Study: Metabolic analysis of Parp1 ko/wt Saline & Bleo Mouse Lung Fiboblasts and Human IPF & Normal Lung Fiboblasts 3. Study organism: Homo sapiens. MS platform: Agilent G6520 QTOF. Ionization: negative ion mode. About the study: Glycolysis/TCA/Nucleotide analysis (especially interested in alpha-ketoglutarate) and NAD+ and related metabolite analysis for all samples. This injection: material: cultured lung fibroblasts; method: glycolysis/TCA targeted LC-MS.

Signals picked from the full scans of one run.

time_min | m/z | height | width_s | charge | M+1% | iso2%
34.11 | 347.010 | 8.5e2 | 43 | - | - | -
34.11 | 935.966 | 7.7e2 | 13 | - | - | -
34.11 | 976.008 | 6.4e2 | 6 | - | - | -
34.11 | 345.008 | 5.3e2 | 5 | - | - | -
34.12 | 357.926 | 1.1e3 | 14 | - | - | -
34.12 | 150.933 | 9.8e2 | 30 | - | - | -
34.12 | 130.089 | 9.1e2 | 15 | - | - | -
34.12 | 984.990 | 8.5e2 | 15 | - | - | -
34.12 | 223.021 | 7.7e2 | 14 | - | - | -
34.12 | 174.989 | 7.6e2 | 16 | - | - | -
34.12 | 387.012 | 7.5e2 | 14 | - | - | -
34.12 | 113.022 | 7.0e2 | 25 | - | - | -
34.12 | 968.991 | 6.5e2 | 13 | - | - | -
34.12 | 196.904 | 6.3e2 | 49 | - | - | -
34.12 | 481.963 | 6.0e2 | 48 | - | - | -
34.12 | 286.101 | 5.4e2 | 13 | - | - | -
34.12 | 1010.017 | 5.1e2 | 39 | - | - | -
34.12 | 469.014 | 4.9e2 | 12 | - | - | -
34.14 | 608.101 | 5.2e2 | 37 | - | - | -
34.16 | 271.085 | 8.5e2 | 37 | - | - | -
34.16 | 299.001 | 8.0e2 | 49 | - | - | -
34.16 | 113.019 | 6.3e2 | 7 | - | - | -
34.17 | 388.129 | 6.0e2 | 22 | - | - | -
34.19 | 311.169 | 8.4e2 | 36 | - | - | -
34.22 | 269.244 | 6.5e2 | 9 | - | - | -
34.22 | 725.503 | 6.3e2 | 8 | - | - | -
34.22 | 271.156 | 4.9e2 | 27 | - | - | -
34.22 | 310.990 | 4.9e2 | 12 | - | - | -
34.24 | 286.096 | 6.5e2 | 8 | - | - | -
34.24 | 968.999 | 6.4e2 | 35 | - | - | -
34.24 | 262.061 | 5.9e2 | 8 | - | - | -
34.24 | 223.025 | 5.1e2 | 8 | - | - | -
34.26 | 305.013 | 1.1e3 | 7 | - | - | -
34.26 | 152.931 | 8.9e2 | 14 | - | - | -
34.26 | 177.042 | 8.8e2 | 28 | - | - | -
34.26 | 176.894 | 8.5e2 | 42 | - | - | -
34.26 | 92.927 | 7.9e2 | 29 | - | - | -
34.26 | 423.090 | 6.8e2 | 43 | - | - | -
34.26 | 322.966 | 5.4e2 | 13 | - | - | -
34.27 | 269.247 | 9.3e2 | 12 | - | - | -
